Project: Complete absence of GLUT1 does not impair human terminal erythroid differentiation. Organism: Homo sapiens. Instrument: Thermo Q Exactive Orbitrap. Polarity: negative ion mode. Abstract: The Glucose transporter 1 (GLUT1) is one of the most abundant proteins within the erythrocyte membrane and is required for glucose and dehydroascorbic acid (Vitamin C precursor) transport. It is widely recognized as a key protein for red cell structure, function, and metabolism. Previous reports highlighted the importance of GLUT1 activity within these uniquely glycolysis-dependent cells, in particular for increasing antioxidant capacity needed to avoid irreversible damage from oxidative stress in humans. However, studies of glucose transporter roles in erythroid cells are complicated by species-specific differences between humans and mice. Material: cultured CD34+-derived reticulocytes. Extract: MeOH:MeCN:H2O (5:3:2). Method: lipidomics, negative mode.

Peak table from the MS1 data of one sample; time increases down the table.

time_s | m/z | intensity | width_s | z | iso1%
204 | 151.0863 | 3.7e4 | 6 | - | -
205 | 230.1394 | 1.6e5 | 123 | - | -
205 | 728.5239 | 1.5e5 | 4 | - | -
205 | 365.2182 | 1.5e5 | 15 | - | -
205 | 519.3902 | 1.4e5 | 22 | 1 | 38
205 | 475.3825 | 8.7e4 | 15 | - | -
205 | 312.0054 | 7.7e4 | 11 | - | -
205 | 229.1077 | 6.0e4 | 15 | - | -
205 | 1025.1631 | 5.2e4 | 28 | - | -
205 | 241.0561 | 4.8e4 | 15 | - | -
205 | 199.0970 | 4.7e4 | 96 | - | -
205 | 1029.5728 | 4.6e4 | 4 | - | -
205 | 371.0656 | 4.5e4 | 10 | - | -
205 | 224.0269 | 1.4e5 | 15 | - | -
205 | 225.0246 | 1.2e5 | 11 | - | -
205 | 1046.5740 | 8.4e4 | 3 | - | -
205 | 605.4458 | 7.9e4 | 11 | - | -
205 | 240.0584 | 7.2e4 | 13 | - | -
205 | 926.5615 | 6.0e4 | 8 | - | -
205 | 220.1462 | 4.8e4 | 8 | - | -
206 | 851.5169 | 1.3e5 | 3 | - | -
206 | 920.6377 | 1.0e5 | 5 | - | -
206 | 910.6138 | 9.6e4 | 4 | 1 | 51
206 | 144.0655 | 5.4e4 | 66 | - | -
206 | 507.4780 | 3.4e4 | 4 | - | -
207 | 762.5439 | 1.6e5 | 4 | - | -
207 | 796.5856 | 1.4e5 | 10 | - | -
207 | 882.6196 | 1.0e5 | 4 | - | -
207 | 929.5808 | 5.7e4 | 6 | - | -
207 | 930.5870 | 5.5e4 | 3 | - | -
207 | 339.2904 | 5.0e4 | 8 | - | -
207 | 307.1939 | 4.5e4 | 19 | - | -
207 | 313.1658 | 3.8e4 | 78 | - | -
207 | 265.9468 | 3.6e4 | 7 | - | -
208 | 782.5668 | 1.5e5 | 3 | - | -
208 | 730.5759 | 1.5e5 | 3 | - | -
208 | 598.4970 | 1.1e5 | 2 | - | -
208 | 536.3809 | 1.0e5 | 11 | 1 | 43
208 | 955.5956 | 1.0e5 | 3 | 1 | 41
208 | 295.2277 | 8.1e4 | 2 | - | -
208 | 881.6029 | 7.9e4 | 5 | - | -
208 | 954.5893 | 7.9e4 | 6 | - | -
208 | 663.6301 | 7.2e4 | 2 | 1 | 68
208 | 695.5462 | 6.4e4 | 2 | - | -
208 | 904.5745 | 5.4e4 | 7 | - | -
208 | 850.5551 | 3.9e4 | 3 | - | -
208 | 738.5429 | 1.5e5 | 6 | 1 | 42
208 | 756.5901 | 1.2e5 | 2 | - | -
208 | 883.6202 | 9.9e4 | 6 | 1 | 55
208 | 1031.5903 | 9.6e4 | 3 | 1 | 66
208 | 451.4519 | 9.2e4 | 4 | - | -
208 | 939.6046 | 8.3e4 | 3 | 1 | 58
208 | 899.6137 | 7.4e4 | 3 | - | -
208 | 562.5194 | 7.1e4 | 2 | - | -
208 | 912.5858 | 7.1e4 | 3 | 1 | 70
208 | 817.6439 | 5.2e4 | 6 | - | -
208 | 674.1840 | 4.7e4 | 42 | - | -
208 | 942.5827 | 3.9e4 | 4 | - | -
208 | 269.1509 | 3.7e4 | 10 | - | -
208 | 187.0603 | 2.7e4 | 2 | - | -
209 | 912.6316 | 1.3e5 | 3 | 1 | 55
209 | 772.5853 | 7.9e4 | 6 | - | -
209 | 1030.5884 | 6.7e4 | 2 | - | -
209 | 892.5608 | 4.8e4 | 3 | - | -
209 | 839.5592 | 4.7e4 | 5 | - | -
209 | 831.5496 | 4.5e4 | 2 | - | -
209 | 915.5587 | 3.6e4 | 2 | - | -
209 | 317.9766 | 3.3e4 | 13 | - | -
209 | 633.6193 | 1.6e5 | 3 | 1 | 45
209 | 808.5073 | 1.1e5 | 4 | - | -
209 | 850.4700 | 1.0e5 | 3 | - | -
209 | 927.5078 | 7.3e4 | 3 | - | -
209 | 931.5970 | 5.3e4 | 3 | - | -
209 | 740.5588 | 3.7e4 | 3 | - | -
210 | 818.6287 | 1.5e5 | 3 | 1 | 48
210 | 877.6294 | 1.0e5 | 2 | - | -
210 | 465.4676 | 6.5e4 | 5 | - | -
210 | 868.6454 | 5.0e4 | 3 | - | -
210 | 906.6598 | 4.6e4 | 3 | - | -
211 | 744.5552 | 1.5e5 | 3 | - | -
211 | 764.5590 | 1.2e5 | 6 | 1 | 47
211 | 938.6451 | 1.1e5 | 4 | 1 | 51
211 | 733.5526 | 4.3e4 | 5 | - | -
211 | 760.5725 | 4.0e4 | 3 | - | -
211 | 845.6347 | 7.7e4 | 2 | - | -
211 | 417.3226 | 3.0e4 | 28 | - | -
212 | 337.2366 | 2.8e4 | 20 | - | -
212 | 178.0978 | 2.6e4 | 44 | - | -
212 | 231.1349 | 2.4e4 | 46 | - | -
212 | 164.0820 | 2.2e4 | 5 | - | -
212 | 885.6350 | 9.4e4 | 4 | 1 | 49
212 | 697.3276 | 8.8e4 | 2 | - | -
212 | 837.5385 | 7.5e4 | 6 | - | -
212 | 737.5969 | 3.2e4 | 3 | - | -
212 | 239.9456 | 2.9e4 | 24 | - | -
212 | 836.5405 | 2.9e4 | 4 | - | -
213 | 835.6202 | 1.4e5 | 2 | 1 | 50
213 | 808.6002 | 8.4e4 | 2 | 1 | 48
213 | 705.6773 | 4.3e4 | 3 | - | -
213 | 863.5536 | 3.4e4 | 2 | - | -
213 | 650.5734 | 3.2e4 | 2 | - | -
213 | 299.0065 | 2.4e4 | 10 | - | -
213 | 209.0852 | 2.0e4 | 4 | - | -
213 | 975.7879 | 1.2e5 | 2 | 1 | 63
213 | 728.5606 | 1.1e5 | 3 | 1 | 53
213 | 766.5755 | 6.1e4 | 6 | 1 | 52
213 | 238.9480 | 5.0e4 | 26 | - | -
213 | 271.9408 | 4.9e4 | 18 | - | -
213 | 316.9790 | 3.1e4 | 14 | - | -
214 | 908.6753 | 3.0e4 | 2 | - | -
214 | 202.9869 | 2.9e4 | 9 | - | -
214 | 236.9918 | 4.8e4 | 14 | - | -
214 | 723.5226 | 4.6e4 | 4 | - | -
214 | 421.1872 | 2.3e4 | 17 | - | -
214 | 325.3114 | 1.9e4 | 7 | - | -
215 | 247.8923 | 1.2e5 | 21 | - | -
215 | 675.6669 | 7.3e4 | 4 | 1 | 49
215 | 143.9903 | 3.5e4 | 16 | - | -
215 | 179.9547 | 2.1e4 | 11 | - | -
215 | 145.0860 | 1.9e4 | 34 | - | -
215 | 174.9333 | 1.9e4 | 3 | - | -
215 | 198.1130 | 1.7e4 | 11 | - | -
215 | 199.9013 | 2.5e4 | 8 | - | -
215 | 258.9007 | 2.4e4 | 20 | - | -
215 | 241.9226 | 2.0e4 | 6 | - | -
216 | 208.9497 | 9.7e4 | 60 | - | -
216 | 423.4213 | 7.5e4 | 3 | 1 | 34
216 | 884.6753 | 6.4e4 | 3 | 1 | 68
216 | 493.4995 | 5.0e4 | 4 | 1 | 42
216 | 794.5479 | 4.5e4 | 15 | - | -
216 | 627.5214 | 3.7e4 | 2 | - | -
216 | 865.5737 | 3.6e4 | 5 | - | -
216 | 249.8921 | 3.5e4 | 23 | - | -
216 | 219.8753 | 2.7e4 | 26 | - | -
216 | 838.5605 | 2.5e4 | 8 | - | -
216 | 215.9016 | 1.9e4 | 11 | - | -
216 | 819.5511 | 7.4e4 | 19 | - | -
216 | 244.8969 | 6.0e4 | 16 | - | -
216 | 171.8845 | 3.9e4 | 16 | - | -
216 | 765.6263 | 3.1e4 | 2 | - | -
216 | 615.1707 | 2.0e4 | 10 | - | -
216 | 180.1023 | 1.9e4 | 9 | - | -
216 | 331.1765 | 1.8e4 | 3 | - | -
216 | 240.9248 | 3.7e4 | 19 | - | -
216 | 872.5885 | 2.1e4 | 7 | - | -
216 | 225.1858 | 1.9e4 | 2 | - | -
216 | 174.9539 | 1.8e4 | 6 | - | -
217 | 231.9434 | 3.5e4 | 21 | - | -
217 | 246.8953 | 3.3e4 | 27 | - | -
217 | 680.4787 | 2.7e4 | 11 | - | -
217 | 186.1129 | 2.2e4 | 24 | - | -
218 | 507.5149 | 5.6e4 | 5 | 1 | 36
218 | 197.9059 | 5.4e4 | 22 | - | -
218 | 816.5329 | 4.8e4 | 17 | 1 | 60
218 | 707.5959 | 4.8e4 | 2 | - | -
218 | 704.6223 | 4.3e4 | 2 | - | -
218 | 747.7244 | 4.1e4 | 4 | 1 | 63
218 | 195.1133 | 1.9e4 | 21 | - | -
218 | 202.0290 | 1.9e4 | 4 | - | -
218 | 168.0658 | 1.8e4 | 10 | - | -
218 | 381.3379 | 1.7e4 | 4 | - | -
218 | 243.8862 | 1.6e4 | 5 | - | -
218 | 217.8778 | 7.0e4 | 20 | - | -
218 | 237.0914 | 2.9e4 | 73 | - | -
218 | 437.4369 | 2.7e4 | 2 | - | -
218 | 204.9241 | 2.6e4 | 12 | - | -
218 | 135.0440 | 2.2e4 | 39 | - | -
218 | 245.9030 | 2.9e4 | 19 | - | -
218 | 141.0659 | 2.2e4 | 43 | - | -
218 | 185.9106 | 1.9e4 | 8 | - | -
219 | 717.7140 | 7.6e4 | 4 | 1 | 48
219 | 793.5345 | 2.7e4 | 13 | - | -
219 | 655.5527 | 8.7e4 | 3 | 1 | 39
219 | 843.5510 | 7.5e4 | 21 | - | -
219 | 535.5464 | 5.9e4 | 4 | 1 | 37
219 | 818.5455 | 2.6e4 | 16 | - | -
219 | 283.2286 | 2.0e4 | 10 | - | -
219 | 653.4599 | 2.0e4 | 7 | - | -
219 | 183.1383 | 1.7e4 | 8 | - | -
219 | 201.9056 | 1.6e4 | 2 | - | -
220 | 158.0813 | 2.1e4 | 10 | - | -
220 | 270.2157 | 1.8e4 | 2 | - | -
220 | 451.4525 | 6.0e4 | 3 | - | -
220 | 138.0550 | 2.6e4 | 33 | - | -
220 | 170.0814 | 1.9e4 | 33 | - | -
220 | 127.0501 | 1.7e4 | 3 | - | -
220 | 151.0503 | 1.7e4 | 6 | - | -
221 | 582.3784 | 2.3e4 | 13 | - | -
221 | 395.3896 | 1.6e4 | 10 | - | -
221 | 789.7714 | 4.1e4 | 4 | - | -
221 | 189.9790 | 2.8e4 | 45 | - | -
221 | 619.4835 | 2.3e4 | 9 | - | -
221 | 283.1192 | 2.0e4 | 6 | - | -
221 | 675.1877 | 2.0e4 | 5 | - | -
221 | 286.1665 | 1.9e4 | 8 | - | -
221 | 165.0661 | 1.8e4 | 11 | - | -
222 | 549.5621 | 5.6e4 | 4 | 1 | 41
222 | 1174.7660 | 5.5e4 | 2 | - | -
222 | 792.5304 | 3.6e4 | 18 | - | -
222 | 782.5467 | 2.5e4 | 10 | - | -
222 | 164.0821 | 1.8e4 | 5 | - | -
222 | 153.0912 | 1.7e4 | 7 | - | -
222 | 1173.7612 | 4.6e4 | 3 | - | -
222 | 465.4679 | 2.4e4 | 3 | - | -
222 | 148.0758 | 1.7e4 | 3 | - | -
223 | 606.4491 | 2.5e4 | 18 | - | -
223 | 702.5441 | 2.4e4 | 11 | - | -
223 | 425.3641 | 1.9e4 | 6 | - | -
223 | 968.1956 | 1.5e4 | 5 | - | -
223 | 683.5840 | 9.6e4 | 2 | 1 | 50
223 | 759.7609 | 6.8e4 | 4 | - | -
223 | 376.1854 | 2.0e4 | 6 | - | -
223 | 298.2471 | 2.0e4 | 18 | - | -
223 | 255.2276 | 1.9e4 | 3 | - | -
223 | 212.1288 | 1.9e4 | 25 | - | -
224 | 470.2615 | 2.2e4 | 17 | - | -
224 | 199.9014 | 1.8e4 | 3 | - | -
224 | 327.2544 | 1.7e4 | 6 | - | -
224 | 144.1101 | 1.7e4 | 6 | - | -
224 | 313.1297 | 1.5e4 | 3 | - | -
224 | 490.2537 | 1.5e4 | 5 | - | -
224 | 479.4837 | 3.3e4 | 3 | - | -
224 | 691.5201 | 3.1e4 | 14 | - | -
224 | 385.1872 | 1.7e4 | 3 | - | -
225 | 131.0702 | 1.9e4 | 20 | - | -
225 | 831.8179 | 2.4e4 | 4 | - | -
225 | 577.5936 | 5.3e4 | 4 | 1 | 32
225 | 289.1294 | 2.0e4 | 6 | - | -
225 | 297.1347 | 1.6e4 | 3 | - | -
226 | 299.0443 | 1.8e4 | 17 | - | -
226 | 692.5223 | 1.5e4 | 3 | - | -
226 | 591.6092 | 4.5e4 | 4 | - | -
226 | 802.8112 | 3.0e4 | 5 | - | -
227 | 152.0707 | 2.2e4 | 27 | - | -
227 | 493.4999 | 1.8e4 | 2 | - | -
227 | 198.0767 | 1.6e4 | 3 | - | -
227 | 145.8645 | 3.6e4 | 17 | - | -
227 | 171.1130 | 2.0e4 | 8 | - | -
227 | 288.1820 | 1.6e4 | 4 | - | -
227 | 150.0009 | 1.5e4 | 11 | - | -
227 | 453.3956 | 1.5e4 | 3 | - | -
227 | 801.8080 | 5.0e4 | 5 | - | -
227 | 717.6147 | 4.2e4 | 18 | - | -
227 | 680.5507 | 3.4e4 | 11 | - | -
227 | 704.5988 | 2.5e4 | 11 | - | -
227 | 174.9333 | 1.9e4 | 5 | - | -
227 | 179.9547 | 1.6e4 | 5 | - | -
227 | 197.1542 | 1.6e4 | 5 | - | -
228 | 641.5729 | 1.3e5 | 13 | 1 | 53
228 | 876.1466 | 1.6e4 | 9 | - | -
228 | 704.5697 | 1.2e5 | 17 | 1 | 55
229 | 679.5481 | 6.9e4 | 11 | - | -
229 | 304.0862 | 5.3e4 | 40 | - | -
229 | 507.5149 | 2.2e4 | 4 | - | -
229 | 761.3910 | 2.1e4 | 38 | - | -
229 | 340.2034 | 2.1e4 | 18 | - | -
229 | 126.0549 | 2.0e4 | 12 | - | -
229 | 387.1666 | 1.8e4 | 4 | - | -
229 | 619.6405 | 4.5e4 | 4 | 1 | 43
229 | 317.1246 | 1.6e4 | 3 | - | -
229 | 167.0706 | 1.5e4 | 5 | - | -
230 | 633.6562 | 3.8e4 | 4 | 1 | 51
230 | 843.8548 | 3.4e4 | 4 | 1 | 76
230 | 688.5798 | 1.8e4 | 8 | - | -
230 | 215.9016 | 1.5e4 | 4 | - | -
230 | 677.5505 | 1.4e5 | 14 | 1 | 55
230 | 761.5579 | 6.9e4 | 11 | - | -
230 | 145.8642 | 3.6e4 | 4 | - | -
230 | 848.6675 | 2.5e4 | 13 | - | -
230 | 168.0657 | 1.9e4 | 7 | - | -
230 | 325.3113 | 1.7e4 | 6 | - | -
230 | 156.0657 | 1.7e4 | 6 | - | -
230 | 183.1383 | 1.6e4 | 6 | - | -
230 | 1160.1697 | 1.5e4 | 4 | - | -
231 | 175.9617 | 1.8e4 | 9 | - | -
231 | 325.1667 | 1.4e4 | 3 | - | -
232 | 762.5615 | 3.9e4 | 9 | - | -
232 | 376.1851 | 2.0e4 | 4 | - | -
232 | 150.8886 | 1.8e4 | 11 | - | -
232 | 165.0660 | 1.7e4 | 4 | - | -
232 | 297.2800 | 2.3e4 | 32 | - | -
232 | 421.1872 | 2.0e4 | 13 | - | -
232 | 159.0766 | 1.6e4 | 8 | - | -
232 | 661.6878 | 3.8e4 | 4 | - | -
232 | 154.0500 | 1.9e4 | 12 | - | -
232 | 151.0503 | 1.8e4 | 19 | - | -
232 | 144.1101 | 1.6e4 | 2 | - | -
233 | 277.0670 | 1.3e5 | 65 | - | -
233 | 675.7031 | 3.6e4 | 5 | - | -
233 | 885.9014 | 2.8e4 | 5 | - | -
233 | 231.1236 | 1.6e4 | 4 | - | -
234 | 403.0004 | 2.1e4 | 11 | - | -
234 | 289.0314 | 1.7e4 | 10 | - | -
234 | 183.0364 | 1.4e5 | 67 | - | -
234 | 145.8643 | 3.6e4 | 3 | - | -
234 | 172.0971 | 2.2e4 | 43 | - | -
234 | 401.1823 | 2.1e4 | 8 | - | -
234 | 225.1858 | 1.9e4 | 29 | - | -
234 | 291.1604 | 1.8e4 | 7 | - | -
234 | 215.9016 | 1.7e4 | 4 | - | -
234 | 169.0498 | 1.6e4 | 8 | - | -
234 | 279.0641 | 4.6e4 | 62 | - | -
234 | 221.0814 | 4.5e4 | 77 | - | -
234 | 326.1880 | 3.4e4 | 67 | - | -
234 | 245.9031 | 1.9e4 | 4 | - | -
234 | 425.3642 | 1.6e4 | 10 | - | -
235 | 716.6136 | 1.2e5 | 18 | - | -
235 | 297.1532 | 5.9e4 | 69 | - | -
235 | 691.5656 | 3.0e4 | 14 | - | -
235 | 787.6743 | 2.6e4 | 17 | - | -
235 | 281.1247 | 2.2e4 | 53 | - | -
235 | 473.2394 | 1.8e4 | 6 | - | -
235 | 371.0662 | 1.8e4 | 3 | - | -
235 | 225.1493 | 1.7e4 | 2 | - | -
235 | 375.2019 | 1.6e4 | 2 | - | -
235 | 875.1467 | 2.2e4 | 19 | - | -
235 | 253.1448 | 1.6e4 | 4 | - | -
235 | 271.1555 | 1.5e4 | 3 | - | -
236 | 255.2277 | 2.3e4 | 6 | - | -
236 | 927.9494 | 2.1e4 | 5 | - | -
236 | 335.0261 | 1.9e4 | 28 | - | -
236 | 195.1385 | 1.8e4 | 22 | - | -
236 | 387.1668 | 1.6e4 | 8 | - | -
236 | 785.6709 | 8.4e4 | 17 | - | -
236 | 362.0450 | 1.9e4 | 27 | - | -
236 | 362.2867 | 1.7e4 | 3 | - | -
236 | 198.1130 | 1.5e4 | 4 | - | -
236 | 311.1690 | 1.5e5 | 69 | - | -
236 | 145.8642 | 3.9e4 | 5 | - | -
236 | 527.2562 | 2.8e4 | 69 | - | -
236 | 615.1705 | 2.1e4 | 15 | - | -
236 | 375.1665 | 1.8e4 | 4 | - | -
236 | 467.1237 | 1.8e4 | 23 | - | -
236 | 270.2157 | 1.7e4 | 6 | - | -
236 | 267.1239 | 1.5e4 | 5 | - | -
236 | 306.1351 | 1.4e4 | 2 | - | -
237 | 162.9389 | 3.3e4 | 70 | - | -
237 | 703.7342 | 3.0e4 | 4 | - | -
237 | 285.2710 | 2.6e4 | 73 | - | -
237 | 717.7498 | 2.4e4 | 5 | 1 | 69
237 | 171.1131 | 1.7e4 | 10 | - | -
237 | 1157.1706 | 2.1e4 | 29 | - | -
237 | 1160.1679 | 1.8e4 | 12 | - | -
237 | 423.3848 | 1.8e4 | 7 | - | -
237 | 197.0926 | 1.7e4 | 3 | - | -
237 | 347.0354 | 1.7e4 | 6 | - | -
237 | 245.9836 | 1.5e4 | 4 | - | -
238 | 227.1076 | 4.8e4 | 76 | - | -
238 | 311.1504 | 2.0e4 | 3 | - | -
238 | 213.9634 | 1.5e4 | 9 | - | -
238 | 445.2090 | 1.5e4 | 3 | - | -
238 | 346.0750 | 4.4e4 | 56 | - | -
238 | 153.0217 | 2.8e4 | 67 | - | -
238 | 774.6370 | 2.3e4 | 15 | - | -
238 | 255.1603 | 2.2e4 | 12 | - | -
238 | 297.1347 | 1.8e4 | 3 | - | -
238 | 821.6489 | 1.8e4 | 4 | - | -
238 | 355.1767 | 1.7e4 | 9 | - | -
239 | 156.0171 | 8.1e4 | 60 | - | -
239 | 969.9955 | 2.3e4 | 3 | - | -
239 | 371.0969 | 3.8e4 | 60 | - | -
239 | 144.1101 | 1.7e4 | 3 | - | -
240 | 239.9457 | 1.8e4 | 3 | - | -
240 | 429.1243 | 1.7e4 | 6 | - | -
240 | 844.5579 | 1.7e4 | 3 | - | -
240 | 183.1383 | 1.5e4 | 6 | - | -
240 | 195.1134 | 1.5e4 | 5 | - | -
240 | 786.6737 | 5.8e4 | 16 | - | -
240 | 165.0660 | 1.8e4 | 15 | - | -
240 | 759.7962 | 2.2e4 | 4 | - | -
240 | 745.7814 | 1.9e4 | 5 | - | -
240 | 171.8844 | 1.9e4 | 5 | - | -
240 | 337.2369 | 1.4e4 | 5 | - | -
241 | 467.2869 | 5.1e4 | 75 | - | -
241 | 283.1191 | 2.2e4 | 15 | - | -
241 | 479.2558 | 2.1e4 | 33 | - | -
241 | 231.1236 | 2.0e4 | 12 | - | -
241 | 431.1931 | 1.7e4 | 6 | - | -
241 | 459.2243 | 1.6e4 | 2 | - | -
241 | 477.2137 | 6.7e4 | 72 | - | -
241 | 773.6344 | 3.7e4 | 20 | - | -
241 | 179.0739 | 2.0e4 | 30 | - | -
241 | 375.2939 | 1.8e4 | 4 | - | -
242 | 145.8644 | 4.4e4 | 4 | - | -
242 | 440.1048 | 2.3e4 | 52 | - | -
242 | 695.2999 | 1.7e4 | 6 | - | -
242 | 425.3643 | 1.7e4 | 3 | - | -
242 | 519.3907 | 1.5e4 | 5 | - | -
242 | 325.1845 | 1.6e5 | 70 | - | -
242 | 252.0450 | 8.4e4 | 60 | - | -
242 | 128.9979 | 2.6e4 | 53 | - | -
242 | 127.0501 | 1.9e4 | 7 | - | -
242 | 341.1613 | 1.9e4 | 3 | - | -
242 | 283.2286 | 1.8e4 | 10 | - | -
242 | 131.0702 | 1.8e4 | 8 | - | -
242 | 362.2865 | 1.7e4 | 4 | - | -
242 | 167.0705 | 1.7e4 | 4 | - | -
242 | 180.1023 | 1.7e4 | 8 | - | -
242 | 341.2699 | 1.6e4 | 9 | - | -
243 | 253.1447 | 1.9e4 | 3 | - | -
